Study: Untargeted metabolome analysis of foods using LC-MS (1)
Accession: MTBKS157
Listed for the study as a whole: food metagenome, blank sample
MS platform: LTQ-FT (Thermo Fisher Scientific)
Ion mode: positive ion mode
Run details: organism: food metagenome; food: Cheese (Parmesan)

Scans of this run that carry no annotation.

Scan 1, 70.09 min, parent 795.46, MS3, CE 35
548.458 (43) 708.803 (57) 720.151 (47) 755.816 (30) 757.288 (28) 763.924 (52) 771.141 (32) 776.550 (44) 777.263 (48) 785.507 (100).

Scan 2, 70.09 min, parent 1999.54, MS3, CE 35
1895.052 (26) 1927.366 (100) 1943.358 (27) 1954.107 (29) 1962.745 (28) 1965.596 (36) 1972.501 (26) 1990.135 (34) 1990.817 (52) 1995.004 (39).

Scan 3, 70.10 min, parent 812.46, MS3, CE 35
348.296 (37) 419.065 (28) 635.337 (33) 737.492 (95) 778.004 (99) 795.508 (20) 802.184 (100).

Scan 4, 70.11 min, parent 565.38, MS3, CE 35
264.526 (6) 341.321 (100) 421.145 (4) 547.416 (7).

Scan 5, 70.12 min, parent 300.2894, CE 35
282.294 (100).

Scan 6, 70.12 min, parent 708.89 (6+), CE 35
692.360 (30) 761.714 (35) 781.324 (49) 795.688 (100) 798.263 (28) 801.680 (51) 976.658 (35) 1001.252 (22) 1966.377 (26) 1994.044 (26).

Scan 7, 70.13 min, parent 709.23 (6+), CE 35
761.739 (41) 764.140 (58) 776.404 (31) 778.351 (34) 781.509 (81) 786.666 (43) 795.802 (75) 801.716 (48) 976.662 (86) 1975.361 (100).

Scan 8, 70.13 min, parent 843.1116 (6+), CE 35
824.290 (28) 829.732 (27) 937.219 (29) 942.465 (41) 962.346 (76) 1965.234 (69) 1966.227 (48) 1969.589 (46) 1993.017 (35) 1999.970 (100).

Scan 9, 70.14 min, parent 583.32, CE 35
297.169 (5) 318.249 (3) 341.392 (36) 351.002 (4) 354.852 (3) 429.346 (6) 528.913 (4) 537.877 (10) 551.592 (7) 565.299 (100).

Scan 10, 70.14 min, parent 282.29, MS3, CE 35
94.974 (6) 121.036 (5) 135.140 (4) 211.046 (19) 247.158 (5) 252.246 (61) 264.347 (100) 265.316 (23).

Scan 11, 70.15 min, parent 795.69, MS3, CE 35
547.371 (29) 575.612 (27) 647.578 (49) 752.361 (22) 762.148 (67) 767.484 (45) 772.068 (33) 782.032 (24) 784.959 (100) 785.585 (75).

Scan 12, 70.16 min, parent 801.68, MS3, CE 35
374.400 (21) 575.450 (32) 684.813 (14) 736.311 (49) 749.941 (40) 774.879 (76) 785.117 (95) 785.889 (100) 791.546 (78) 792.155 (19).

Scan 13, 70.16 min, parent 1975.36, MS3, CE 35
1876.177 (53) 1880.214 (39) 1881.359 (36) 1882.043 (36) 1885.578 (54) 1934.094 (66) 1937.345 (36) 1943.752 (27) 1946.183 (100) 1949.319 (59).

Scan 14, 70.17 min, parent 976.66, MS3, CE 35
704.939 (59) 785.246 (100) 818.929 (53) 840.916 (35) 911.472 (53) 938.104 (64) 947.840 (60) 951.610 (49) 952.415 (82) 953.161 (41).

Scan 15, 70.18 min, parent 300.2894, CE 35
282.320 (100).

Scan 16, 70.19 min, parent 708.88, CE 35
632.444 (32) 674.666 (60) 676.794 (76) 682.358 (40) 683.620 (39) 685.065 (38) 686.472 (41) 687.142 (27) 692.577 (100) 699.397 (79).

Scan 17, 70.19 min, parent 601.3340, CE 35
297.220 (30) 300.369 (28) 316.273 (17) 439.490 (34) 454.427 (25) 466.195 (92) 500.120 (77) 518.300 (100) 583.026 (65) 584.049 (19).

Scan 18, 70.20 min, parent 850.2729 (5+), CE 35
951.679 (34) 976.360 (18) 1001.239 (43) 1301.729 (17) 1948.827 (36) 1966.017 (20) 1974.694 (32) 1983.296 (24) 1985.342 (30) 1997.161 (100).

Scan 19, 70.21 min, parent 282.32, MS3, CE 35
135.028 (3) 211.070 (12) 252.305 (76) 264.311 (100) 265.222 (27).

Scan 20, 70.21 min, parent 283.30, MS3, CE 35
122.249 (7) 212.166 (6) 248.246 (3) 252.415 (5) 253.306 (58) 265.345 (100) 266.150 (19).

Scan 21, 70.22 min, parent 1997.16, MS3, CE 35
1900.830 (37) 1938.104 (100) 1943.728 (32) 1946.174 (30) 1950.259 (44) 1964.269 (85) 1980.108 (84) 1980.718 (32) 1988.973 (49) 1991.594 (31).

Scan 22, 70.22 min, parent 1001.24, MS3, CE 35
485.481 (23) 681.655 (32) 703.575 (100) 728.571 (33) 783.200 (35) 786.614 (13) 908.066 (54) 919.975 (29) 931.847 (17) 989.576 (30).

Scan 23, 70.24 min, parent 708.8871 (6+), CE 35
781.216 (74) 795.544 (50) 798.435 (61) 801.896 (46) 951.584 (50) 976.303 (52) 1908.389 (74) 1974.750 (67) 1984.426 (100) 1995.068 (65).

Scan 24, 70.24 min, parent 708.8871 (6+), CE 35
692.496 (78) 764.273 (48) 781.667 (94) 795.697 (100) 798.155 (46) 802.197 (71) 951.688 (47) 976.690 (71) 1001.262 (67) 1972.387 (45).

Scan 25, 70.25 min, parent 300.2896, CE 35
207.208 (26) 212.084 (65) 219.261 (21) 239.298 (14) 255.179 (40) 265.128 (23) 265.901 (100) 269.339 (20) 273.119 (33) 284.321 (29).

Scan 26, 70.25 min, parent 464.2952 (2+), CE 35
217.177 (4) 273.324 (6) 311.212 (18) 328.322 (4) 446.194 (11) 621.563 (5) 655.377 (100) 656.366 (4).

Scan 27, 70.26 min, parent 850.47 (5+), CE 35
830.936 (19) 976.528 (28) 1001.422 (51) 1885.707 (22) 1938.006 (83) 1962.819 (25) 1964.127 (85) 1970.875 (79) 1986.615 (100) 1989.260 (21).

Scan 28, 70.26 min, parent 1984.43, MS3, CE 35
1893.886 (100) 1911.931 (31) 1914.143 (34) 1924.995 (40) 1949.734 (34) 1951.011 (42) 1953.348 (38) 1963.921 (23) 1964.604 (31) 1978.299 (42).

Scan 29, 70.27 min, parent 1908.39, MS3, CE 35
1410.306 (73) 1782.919 (100) 1783.549 (33) 1837.592 (41) 1849.222 (33) 1868.247 (42) 1869.343 (84) 1884.832 (64) 1893.772 (86) 1901.026 (50).

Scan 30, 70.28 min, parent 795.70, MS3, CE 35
671.626 (28) 711.557 (20) 756.152 (28) 761.176 (27) 764.637 (39) 779.158 (100) 780.747 (54) 781.762 (32) 784.912 (59) 785.666 (21).

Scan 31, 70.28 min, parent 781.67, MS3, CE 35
401.147 (8) 472.464 (41) 679.914 (37) 692.805 (84) 722.081 (27) 734.391 (76) 741.673 (100) 758.213 (15) 770.323 (100).

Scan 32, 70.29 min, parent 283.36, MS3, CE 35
109.095 (8) 120.958 (11) 135.106 (10) 136.094 (6) 210.813 (9) 211.875 (16) 248.313 (11) 252.546 (13) 253.390 (32) 265.340 (100).

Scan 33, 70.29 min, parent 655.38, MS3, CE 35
215.258 (5) 261.119 (6) 389.122 (6) 407.426 (47) 417.306 (33) 485.639 (8) 502.581 (12) 503.298 (5) 520.572 (100) 620.041 (8).

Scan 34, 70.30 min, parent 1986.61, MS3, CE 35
1891.027 (85) 1909.241 (45) 1910.446 (100) 1943.964 (30) 1944.777 (48) 1955.594 (62) 1966.684 (57) 1969.672 (94) 1973.829 (44) 1975.536 (33).

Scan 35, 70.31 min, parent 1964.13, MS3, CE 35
1887.193 (21) 1887.835 (12) 1890.541 (43) 1905.078 (15) 1911.523 (14) 1928.523 (49) 1938.399 (22) 1939.058 (61) 1946.446 (100) 1948.826 (13).

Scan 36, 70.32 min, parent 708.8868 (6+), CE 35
682.164 (26) 689.615 (31) 781.537 (28) 795.524 (29) 952.190 (29) 1929.746 (29) 1962.693 (35) 1980.388 (68) 1995.505 (100) 1998.047 (68).

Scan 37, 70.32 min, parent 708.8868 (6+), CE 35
677.076 (74) 781.120 (51) 798.133 (49) 802.024 (62) 976.788 (46) 1001.219 (42) 1927.563 (55) 1988.056 (94) 1989.550 (100) 1999.838 (83).

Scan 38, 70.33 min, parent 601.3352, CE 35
296.053 (100) 309.908 (31) 415.322 (34) 467.087 (34) 491.832 (30) 518.304 (42) 565.420 (68) 583.307 (40) 584.287 (46) 590.595 (77).

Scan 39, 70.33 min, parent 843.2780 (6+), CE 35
937.147 (15) 942.793 (33) 962.667 (26) 1891.063 (14) 1934.977 (15) 1947.232 (53) 1975.694 (45) 1978.855 (22) 1996.685 (100) 1997.377 (76).

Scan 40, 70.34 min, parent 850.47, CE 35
703.766 (32) 730.130 (28) 763.039 (38) 780.330 (41) 781.620 (40) 824.248 (45) 827.839 (100) 830.741 (97) 838.416 (85) 839.464 (40).

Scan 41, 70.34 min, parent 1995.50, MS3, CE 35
1922.171 (19) 1925.556 (26) 1940.091 (94) 1952.593 (100) 1959.708 (14) 1976.567 (58) 1985.393 (58) 1986.572 (28) 1987.577 (14) 1988.928 (28).

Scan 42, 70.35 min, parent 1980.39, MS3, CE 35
1843.016 (9) 1875.522 (7) 1932.699 (24) 1940.732 (5) 1945.673 (6) 1947.358 (5) 1951.530 (20) 1953.278 (15) 1955.744 (100) 1962.892 (5).

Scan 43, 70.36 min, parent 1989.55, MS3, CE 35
1842.140 (12) 1906.770 (17) 1931.951 (13) 1933.359 (35) 1948.667 (13) 1951.490 (26) 1966.156 (100) 1974.657 (29) 1977.520 (44) 1984.058 (15).

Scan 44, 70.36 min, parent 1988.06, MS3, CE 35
1935.930 (20) 1943.422 (22) 1950.540 (30) 1964.030 (46) 1967.746 (33) 1968.796 (24) 1970.961 (100) 1982.187 (20) 1984.634 (18) 1985.519 (17).

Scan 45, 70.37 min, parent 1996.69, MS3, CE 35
1932.758 (100) 1939.620 (29) 1946.318 (74) 1948.818 (40) 1963.029 (26) 1964.273 (40) 1965.748 (74) 1979.890 (29) 1983.735 (53) 1987.831 (36).

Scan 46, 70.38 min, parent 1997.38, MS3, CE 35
1886.041 (44) 1909.513 (29) 1950.992 (42) 1963.808 (28) 1968.028 (17) 1978.625 (25) 1979.685 (27) 1985.410 (52) 1990.448 (100) 1992.909 (37).

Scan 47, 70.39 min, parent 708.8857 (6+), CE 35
761.768 (49) 776.149 (41) 781.138 (59) 795.677 (100) 798.379 (38) 801.618 (71) 951.886 (31) 976.581 (51) 1956.520 (56) 1999.110 (71).

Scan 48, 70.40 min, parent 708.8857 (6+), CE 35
692.173 (47) 761.955 (47) 781.358 (63) 795.549 (100) 798.424 (42) 801.473 (43) 802.323 (38) 976.573 (85) 1001.234 (32) 1989.966 (37).

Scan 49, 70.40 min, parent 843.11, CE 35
667.630 (33) 776.093 (41) 795.104 (32) 812.161 (42) 822.133 (34) 824.086 (34) 826.995 (37) 829.899 (66) 831.061 (46) 832.711 (100).

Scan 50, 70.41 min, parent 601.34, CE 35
310.033 (23) 515.526 (30) 517.083 (79) 530.869 (32) 558.763 (22) 562.112 (27) 571.050 (30) 579.687 (37) 582.994 (100) 583.856 (43).

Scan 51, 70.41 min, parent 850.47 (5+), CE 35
882.919 (20) 951.497 (25) 970.010 (16) 976.547 (95) 1001.413 (100) 1839.224 (19) 1967.979 (31) 1974.582 (25) 1980.501 (92) 1986.854 (16).

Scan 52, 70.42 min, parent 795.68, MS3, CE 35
557.054 (49) 692.287 (39) 739.095 (34) 746.611 (47) 761.180 (29) 761.797 (31) 764.033 (87) 777.977 (62) 783.775 (100) 784.910 (52).

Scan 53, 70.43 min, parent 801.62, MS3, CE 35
230.934 (38) 502.274 (15) 523.490 (15) 553.591 (54) 697.645 (64) 719.165 (33) 722.197 (25) 726.725 (100) 761.160 (83) 781.536 (62).

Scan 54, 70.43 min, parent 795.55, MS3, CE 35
476.001 (14) 532.469 (9) 637.118 (9) 723.672 (31) 761.679 (32) 775.037 (18) 779.323 (36) 780.587 (9) 782.270 (21) 784.851 (100).

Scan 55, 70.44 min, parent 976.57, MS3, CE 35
311.389 (56) 422.232 (57) 776.055 (49) 822.456 (100) 882.251 (45) 941.416 (68) 951.535 (76) 954.654 (35) 963.028 (61) 965.098 (49).

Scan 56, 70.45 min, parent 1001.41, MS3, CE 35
358.400 (8) 827.945 (58) 875.714 (67) 892.980 (30) 962.388 (90) 964.126 (100) 975.787 (6) 989.965 (87).

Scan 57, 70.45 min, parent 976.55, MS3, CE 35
681.380 (5) 729.170 (7) 785.140 (100) 838.559 (39) 875.258 (18) 876.722 (8) 891.038 (29) 917.294 (57) 922.646 (9).

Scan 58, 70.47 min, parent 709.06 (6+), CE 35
692.377 (55) 761.785 (51) 764.284 (45) 781.164 (100) 795.550 (59) 798.203 (51) 801.335 (45) 976.554 (83) 1914.420 (39) 1977.458 (50).

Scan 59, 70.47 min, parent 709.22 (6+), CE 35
692.236 (54) 761.605 (27) 781.444 (63) 795.499 (100) 798.556 (29) 801.094 (26) 801.910 (30) 951.744 (28) 976.734 (70) 1978.823 (35).

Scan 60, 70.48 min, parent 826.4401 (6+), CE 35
813.335 (36) 815.907 (62) 916.743 (46) 954.322 (69) 1935.107 (100) 1944.840 (35) 1961.998 (52) 1964.180 (44) 1976.457 (80) 1985.156 (62).

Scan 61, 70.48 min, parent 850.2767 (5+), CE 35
882.833 (31) 919.367 (35) 952.043 (93) 977.086 (70) 997.717 (34) 1001.159 (94) 1001.848 (100) 1932.060 (57) 1947.435 (44) 1971.138 (69).

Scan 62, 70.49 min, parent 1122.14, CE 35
742.239 (44) 744.088 (66) 885.512 (63) 990.270 (60) 1034.838 (46) 1048.639 (41) 1064.102 (100) 1073.674 (53) 1092.332 (62) 1095.219 (64).

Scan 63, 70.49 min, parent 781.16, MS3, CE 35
231.440 (20) 621.435 (52) 639.518 (29) 713.914 (88) 726.999 (100) 767.442 (93) 774.230 (69).

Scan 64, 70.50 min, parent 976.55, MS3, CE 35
445.984 (64) 603.405 (35) 748.475 (23) 778.468 (35) 826.757 (14) 891.046 (15) 906.588 (52) 919.508 (92) 922.767 (100) 925.254 (43).

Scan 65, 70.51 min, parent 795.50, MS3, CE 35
692.690 (17) 734.589 (31) 738.744 (24) 753.650 (32) 756.000 (60) 764.140 (73) 764.908 (53) 770.878 (47) 773.788 (100) 782.054 (61).

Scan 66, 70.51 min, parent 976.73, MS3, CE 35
579.610 (21) 644.507 (14) 714.362 (21) 769.644 (17) 780.536 (16) 837.957 (17) 911.505 (100) 917.186 (44) 919.967 (38) 952.346 (17).

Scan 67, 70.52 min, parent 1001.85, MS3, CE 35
719.488 (81) 865.671 (88) 875.906 (70) 877.271 (98) 908.182 (73) 924.131 (44) 940.972 (73) 942.650 (41) 952.418 (53) 973.219 (100).

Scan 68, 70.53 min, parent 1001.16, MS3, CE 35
748.048 (33) 919.612 (55) 931.400 (32) 939.479 (32) 960.176 (30) 972.003 (27) 976.532 (92) 982.356 (22) 985.270 (26) 988.395 (100).

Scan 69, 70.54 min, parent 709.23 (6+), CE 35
699.506 (48) 764.315 (53) 781.311 (52) 795.474 (100) 798.544 (79) 801.577 (81) 976.919 (65) 1932.226 (44) 1981.393 (44) 1998.461 (44).

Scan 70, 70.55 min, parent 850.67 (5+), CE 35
830.735 (25) 951.821 (35) 969.301 (25) 976.730 (57) 1001.300 (99) 1002.025 (64) 1911.964 (59) 1990.717 (28) 1995.760 (62) 1999.242 (100).

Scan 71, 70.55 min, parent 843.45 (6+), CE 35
826.582 (27) 832.593 (22) 942.862 (28) 962.647 (42) 1958.041 (37) 1972.222 (27) 1981.560 (100) 1986.424 (55) 1992.610 (22) 1995.954 (30).

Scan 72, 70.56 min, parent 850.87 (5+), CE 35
951.596 (37) 969.744 (23) 976.260 (23) 976.893 (81) 1001.384 (100) 1002.102 (42) 1946.865 (28) 1991.389 (69) 1992.269 (30) 1994.725 (44).

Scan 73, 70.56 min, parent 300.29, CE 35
282.307 (100).

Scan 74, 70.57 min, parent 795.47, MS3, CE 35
414.425 (4) 589.148 (23) 692.379 (11) 695.221 (43) 702.217 (38) 705.682 (7) 717.829 (52) 745.203 (20) 754.852 (100) 785.029 (73).

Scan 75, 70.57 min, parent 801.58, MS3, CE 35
321.213 (26) 667.646 (37) 678.641 (85) 718.153 (10) 724.489 (6) 725.199 (49) 771.775 (100) 792.137 (58).

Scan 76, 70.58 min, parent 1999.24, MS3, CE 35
1890.957 (18) 1902.463 (15) 1929.520 (13) 1937.551 (12) 1941.751 (17) 1955.625 (17) 1972.185 (31) 1993.374 (100) 1994.314 (38) 1995.729 (32).

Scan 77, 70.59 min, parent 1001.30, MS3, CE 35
784.681 (21) 826.391 (20) 876.419 (34) 881.653 (46) 882.302 (32) 917.463 (33) 919.892 (77) 964.551 (53) 976.635 (100) 988.217 (38).

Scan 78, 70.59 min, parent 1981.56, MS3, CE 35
1922.472 (73) 1944.511 (52) 1950.347 (60) 1956.423 (95) 1963.092 (69) 1964.942 (100) 1972.435 (82) 1975.111 (77) 1978.061 (49) 1979.146 (48).

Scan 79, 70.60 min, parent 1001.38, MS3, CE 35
866.136 (43) 880.811 (59) 905.083 (86) 923.042 (61) 925.413 (49) 940.273 (46) 964.370 (77) 965.025 (61) 969.541 (69) 988.478 (100).

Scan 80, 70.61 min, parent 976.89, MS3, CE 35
554.320 (65) 633.563 (34) 794.679 (69) 821.711 (34) 851.095 (65) 890.574 (16) 915.342 (100) 922.765 (23) 944.537 (45) 964.924 (23).

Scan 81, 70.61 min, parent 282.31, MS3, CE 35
108.840 (7) 136.851 (5) 184.299 (5) 198.233 (6) 211.202 (6) 247.361 (6) 252.259 (42) 254.344 (8) 264.403 (100) 265.269 (16).

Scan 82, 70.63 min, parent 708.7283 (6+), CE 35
761.584 (38) 781.740 (64) 795.697 (56) 801.445 (77) 802.265 (62) 951.819 (32) 976.501 (51) 1001.382 (40) 1974.764 (39) 1997.008 (100).

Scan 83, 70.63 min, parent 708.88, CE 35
633.323 (31) 670.090 (28) 674.545 (39) 677.465 (37) 683.507 (31) 686.556 (59) 687.716 (28) 689.083 (56) 692.460 (100) 693.445 (29).

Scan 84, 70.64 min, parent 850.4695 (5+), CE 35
976.472 (56) 977.167 (40) 1001.458 (100) 1958.002 (54) 1971.760 (96) 1976.819 (67) 1989.265 (88) 1993.252 (55) 1997.899 (38) 1999.475 (66).

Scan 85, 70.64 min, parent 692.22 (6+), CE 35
755.870 (36) 756.504 (28) 778.135 (87) 781.125 (25) 781.885 (100) 808.175 (39) 976.620 (24) 1896.574 (24) 1955.743 (43) 1994.999 (37).

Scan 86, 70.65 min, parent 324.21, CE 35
212.073 (3) 268.147 (100).

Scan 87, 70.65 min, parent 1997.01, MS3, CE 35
1893.952 (15) 1922.988 (20) 1957.096 (19) 1958.119 (100) 1963.833 (19) 1967.523 (19) 1971.902 (82) 1977.020 (32) 1983.408 (48) 1989.887 (100).

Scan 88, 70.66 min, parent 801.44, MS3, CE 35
347.508 (11) 419.443 (13) 584.473 (39) 626.672 (12) 628.953 (100) 729.731 (41) 736.266 (77) 753.483 (39) 758.417 (48) 770.156 (26).

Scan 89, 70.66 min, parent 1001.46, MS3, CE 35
787.664 (78) 797.318 (50) 861.033 (36) 882.782 (61) 920.054 (33) 962.507 (94) 969.424 (41) 977.063 (61) 978.932 (100) 988.581 (64).

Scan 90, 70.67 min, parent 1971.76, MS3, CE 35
1801.265 (42) 1871.866 (28) 1913.653 (21) 1933.686 (83) 1935.813 (38) 1937.961 (20) 1951.126 (30) 1959.634 (100) 1962.673 (37) 1966.036 (40).

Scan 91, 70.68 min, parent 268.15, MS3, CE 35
212.121 (100) 252.246 (5).

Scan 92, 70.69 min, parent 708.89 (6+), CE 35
761.755 (50) 781.057 (74) 795.660 (100) 951.692 (35) 976.452 (65) 1001.384 (46) 1949.031 (56) 1950.196 (38) 1967.366 (62) 1972.566 (60).

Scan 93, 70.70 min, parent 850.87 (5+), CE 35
941.588 (15) 951.739 (44) 970.032 (19) 976.697 (68) 1001.563 (100) 1002.510 (18) 1877.449 (50) 1979.646 (16) 1983.809 (41) 1989.726 (18).

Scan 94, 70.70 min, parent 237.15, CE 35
163.023 (4) 173.208 (7) 177.108 (100) 181.040 (23) 191.104 (11) 201.165 (4) 219.145 (68).

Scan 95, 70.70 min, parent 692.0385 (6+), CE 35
649.065 (5) 667.289 (5) 673.369 (5) 733.311 (7) 755.834 (10) 778.086 (17) 781.784 (22) 808.006 (10) 1996.619 (6) 1998.493 (100).

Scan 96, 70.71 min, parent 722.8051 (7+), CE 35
781.165 (25) 797.794 (22) 812.538 (35) 1837.605 (22) 1948.158 (25) 1961.796 (36) 1970.359 (45) 1980.805 (100) 1992.876 (60) 1999.616 (24).

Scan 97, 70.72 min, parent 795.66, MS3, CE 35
624.363 (32) 732.903 (44) 742.894 (100) 753.033 (23) 755.886 (52) 761.674 (28) 771.019 (72) 783.682 (29) 784.956 (38) 785.785 (41).

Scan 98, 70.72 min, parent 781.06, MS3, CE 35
239.310 (31) 546.256 (46) 634.325 (100) 682.540 (38) 712.590 (51) 727.444 (88) 729.044 (39) 745.453 (40) 758.992 (80) 762.466 (98).

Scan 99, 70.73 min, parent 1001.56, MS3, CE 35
319.462 (26) 584.302 (61) 901.062 (70) 927.536 (100) 932.415 (54) 941.156 (41) 944.185 (17) 953.008 (19) 964.673 (20) 990.495 (35).

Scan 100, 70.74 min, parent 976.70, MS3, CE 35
338.098 (32) 671.491 (65) 763.944 (58) 768.767 (95) 810.036 (65) 827.332 (62) 893.750 (37) 903.065 (74) 941.094 (100) 958.660 (63).

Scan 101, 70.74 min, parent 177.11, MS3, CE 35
68.759 (8) 78.992 (37) 92.893 (16) 94.997 (40) 106.962 (29) 108.987 (12) 117.015 (20) 120.954 (100) 131.102 (12) 135.095 (17).

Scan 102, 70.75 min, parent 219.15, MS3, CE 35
81.051 (4) 131.013 (4) 149.042 (5) 150.862 (7) 165.141 (5) 173.109 (9) 175.101 (6) 177.124 (100) 191.277 (29) 201.134 (22).

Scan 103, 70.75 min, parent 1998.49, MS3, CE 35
1915.473 (96) 1934.087 (16) 1962.032 (16) 1963.850 (43) 1965.573 (100) 1971.298 (50) 1976.591 (27) 1981.375 (20) 1985.378 (61) 1998.478 (18).

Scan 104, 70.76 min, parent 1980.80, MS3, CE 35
1850.045 (47) 1940.126 (47) 1948.024 (88) 1954.641 (59) 1956.221 (60) 1959.659 (57) 1961.415 (100) 1965.895 (91) 1971.757 (55) 1976.096 (78).

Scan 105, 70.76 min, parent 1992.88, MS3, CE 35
1880.717 (36) 1905.964 (66) 1932.424 (75) 1936.958 (20) 1956.643 (32) 1959.223 (29) 1968.450 (52) 1981.898 (100) 1984.928 (39) 1987.790 (25).

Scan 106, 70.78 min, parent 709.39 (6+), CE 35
781.598 (81) 795.659 (99) 798.332 (59) 801.688 (100) 976.553 (79) 1865.400 (94) 1970.950 (61) 1974.250 (53) 1988.270 (52) 1994.849 (65).

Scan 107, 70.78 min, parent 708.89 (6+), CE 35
781.277 (31) 795.720 (50) 976.584 (45) 1001.318 (23) 1912.113 (36) 1926.362 (100) 1951.756 (34) 1967.848 (32) 1975.488 (36) 1983.028 (84).

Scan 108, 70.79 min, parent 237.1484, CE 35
162.935 (4) 173.125 (8) 177.155 (100) 180.994 (21) 191.104 (11) 201.132 (6) 219.138 (54).

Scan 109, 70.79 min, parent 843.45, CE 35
745.212 (25) 775.798 (51) 803.294 (27) 811.795 (50) 812.590 (41) 822.615 (53) 824.228 (65) 825.513 (35) 829.795 (100) 832.843 (57).

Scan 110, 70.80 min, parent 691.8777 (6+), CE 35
778.094 (41) 781.626 (61) 807.903 (31) 1943.501 (26) 1957.740 (56) 1964.149 (50) 1974.089 (40) 1977.305 (74) 1981.677 (41) 1985.978 (100).

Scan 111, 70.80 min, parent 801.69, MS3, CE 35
510.372 (33) 630.510 (36) 687.895 (27) 704.660 (36) 751.868 (30) 754.668 (100) 774.220 (53) 776.119 (33) 785.595 (74) 787.943 (33).

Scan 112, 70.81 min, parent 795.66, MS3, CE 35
418.823 (63) 490.116 (32) 692.652 (19) 758.509 (100) 761.116 (51) 763.305 (14) 764.626 (7) 774.358 (13) 783.997 (44) 789.008 (21).

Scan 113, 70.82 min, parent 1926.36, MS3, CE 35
1872.449 (35) 1877.140 (47) 1887.920 (43) 1900.637 (77) 1904.106 (41) 1905.153 (36) 1916.416 (48) 1920.409 (100) 1921.639 (76) 1924.307 (67).

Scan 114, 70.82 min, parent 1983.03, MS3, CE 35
1887.847 (19) 1895.307 (35) 1920.245 (16) 1926.499 (30) 1935.104 (19) 1950.162 (55) 1951.894 (100) 1963.261 (32) 1975.115 (26) 1976.629 (26).

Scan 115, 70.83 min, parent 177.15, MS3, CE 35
79.103 (16) 80.911 (6) 93.040 (18) 94.907 (29) 106.975 (41) 108.942 (16) 117.107 (7) 120.916 (100) 149.048 (8) 159.061 (12).

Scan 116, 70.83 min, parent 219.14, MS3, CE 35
71.466 (11) 105.013 (6) 121.044 (4) 122.892 (23) 151.222 (5) 173.204 (9) 174.974 (9) 177.126 (100) 191.027 (17) 201.226 (9).

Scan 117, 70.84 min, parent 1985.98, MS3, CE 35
1909.260 (13) 1916.451 (17) 1934.226 (40) 1941.931 (38) 1943.338 (100) 1948.809 (18) 1954.928 (44) 1965.859 (13) 1977.898 (13) 1980.622 (18).

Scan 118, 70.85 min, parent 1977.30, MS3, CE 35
1775.946 (13) 1888.116 (19) 1920.864 (43) 1947.216 (38) 1959.623 (11) 1962.667 (43) 1965.090 (100) 1966.958 (16) 1970.309 (26) 1972.937 (88).
